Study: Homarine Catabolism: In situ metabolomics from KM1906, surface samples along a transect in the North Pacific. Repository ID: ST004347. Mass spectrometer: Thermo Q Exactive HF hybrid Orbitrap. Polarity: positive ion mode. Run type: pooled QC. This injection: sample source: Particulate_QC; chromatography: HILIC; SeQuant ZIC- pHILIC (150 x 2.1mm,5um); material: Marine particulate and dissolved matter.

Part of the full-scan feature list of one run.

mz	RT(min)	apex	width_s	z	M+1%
142.123	21.07	3.7e4	5	-	-
199.053	21.07	3.7e4	24	-	-
227.024	21.07	3.1e4	5	-	-
85.051	21.10	3.8e4	33	-	-
289.984	21.10	3.8e4	12	-	-
115.956	21.10	3.5e4	30	-	-
157.134	21.10	3.4e4	14	-	-
142.048	21.12	5.5e4	24	-	-
227.263	21.12	5.0e4	9	-	-
118.986	21.13	3.5e4	9	-	-
260.151	21.13	3.4e4	9	-	-
133.967	21.13	3.3e4	15	-	-
211.097	21.15	4.3e4	24	-	-
98.990	21.15	4.0e4	18	-	-
228.020	21.15	3.5e4	8	-	-
375.116	21.15	3.5e4	24	-	-
236.953	21.16	3.6e4	8	-	-
503.912	21.16	3.5e4	18	-	-
120.056	21.18	3.9e4	25	-	-
126.035	21.18	3.6e4	15	-	-
241.155	21.18	3.2e4	20	-	-
339.265	21.19	3.7e4	18	-	-
452.928	21.19	3.3e4	8	-	-
123.396	21.19	3.1e4	18	-	-
153.091	21.21	3.4e4	15	-	-
87.092	21.21	3.2e4	9	-	-
167.013	21.22	3.5e4	33	-	-
126.066	21.24	3.7e4	44	-	-
123.117	21.24	3.5e4	16	-	-
648.887	21.24	3.1e4	9	-	-
229.199	21.25	3.3e4	12	-	-
99.971	21.25	3.3e4	17	-	-
454.961	21.25	3.0e4	20	-	-
134.963	21.27	3.5e4	43	-	-
105.034	21.27	3.2e4	15	-	-
144.138	21.27	3.1e4	7	-	-
498.916	21.28	3.4e4	34	-	-
439.995	21.28	3.4e4	24	-	-
130.086	21.30	3.8e4	17	-	-
177.026	21.30	3.3e4	24	-	-
353.936	21.30	3.2e4	7	-	-
267.977	21.31	3.7e4	17	-	-
206.934	21.33	5.3e4	38	-	-
500.949	21.33	4.1e4	33	-	-
181.048	21.33	3.6e4	16	-	-
118.089	21.33	3.2e4	10	-	-
102.536	21.36	3.9e4	18	-	-
73.065	21.36	3.3e4	50	-	-
77.039	21.37	5.4e4	5	-	-
438.998	21.37	4.0e4	58	-	-
161.096	21.37	3.4e4	24	-	-
345.942	21.37	3.1e4	10	-	-
239.964	21.39	3.8e4	106	-	-
243.017	21.39	3.2e4	18	-	-
133.967	21.40	3.3e4	8	-	-
503.913	21.40	3.1e4	9	-	-
219.990	21.42	3.5e4	13	-	-
278.995	21.42	3.1e4	5	-	-
104.050	21.44	4.4e4	9	-	-
242.996	21.44	3.4e4	13	-	-
227.259	21.48	4.6e4	38	-	-
126.035	21.48	3.7e4	32	-	-
499.952	21.48	3.4e4	35	-	-
260.009	21.48	3.4e4	16	-	-
175.054	21.48	3.3e4	4	-	-
228.019	21.48	3.2e4	15	-	-
74.061	21.50	1.2e5	23	-	-
181.122	21.50	3.8e4	91	-	-
100.040	21.50	3.3e4	6	-	-
140.067	21.51	4.1e4	161	-	-
98.990	21.51	3.6e4	9	-	-
197.995	21.53	3.6e4	41	-	-
116.953	21.56	3.8e4	46	-	-
115.956	21.56	3.2e4	11	-	-
502.915	21.56	3.2e4	14	-	-
324.077	21.57	4.0e4	17	-	-
453.928	21.57	3.7e4	11	-	-
93.022	21.59	1.4e5	240	-	-
85.051	21.59	5.6e4	5	-	-
159.022	21.59	3.4e4	18	-	-
137.057	21.59	3.2e4	6	-	-
77.039	21.60	7.1e4	14	-	-
87.056	21.60	3.2e4	5	-	-
183.078	21.62	4.2e4	34	-	-
214.971	21.63	3.6e4	79	-	-
227.024	21.63	3.1e4	13	-	-
142.048	21.65	5.9e4	29	-	-
122.072	21.65	4.3e4	29	-	-
199.053	21.65	4.2e4	10	-	-
102.536	21.65	3.6e4	18	-	-
183.036	21.66	3.6e4	20	-	-
98.978	21.66	3.1e4	19	-	-
73.532	21.68	1.2e5	37	-	-
343.154	21.68	3.9e4	13	-	-
267.977	21.68	3.5e4	6	-	-
122.687	21.68	3.4e4	34	-	-
171.138	21.68	3.1e4	22	-	-
109.102	21.69	4.4e4	17	-	-
153.033	21.69	3.6e4	8	-	-
177.026	21.69	3.4e4	4	-	-
133.967	21.69	3.3e4	18	-	-
503.913	21.69	3.2e4	14	-	-
140.016	21.69	3.2e4	11	-	-
89.060	21.72	3.3e4	45	-	-
136.997	21.75	3.3e4	11	-	-
213.972	21.77	3.1e4	6	-	-
220.133	21.80	4.0e4	19	-	-
339.264	21.80	3.9e4	19	-	-
470.938	21.80	3.7e4	7	-	-
183.033	21.81	3.5e4	50	-	-
398.968	21.81	3.4e4	10	-	-
211.097	21.81	3.2e4	12	-	-
239.964	21.84	4.8e4	15	-	-
199.053	21.84	4.5e4	12	-	-
242.000	21.87	3.2e4	9	-	-
289.984	21.89	3.6e4	41	-	-
123.396	21.89	3.3e4	18	-	-
139.123	21.90	4.4e4	25	-	-
124.004	21.92	8.7e4	52	-	-
161.013	21.92	3.0e4	9	-	-
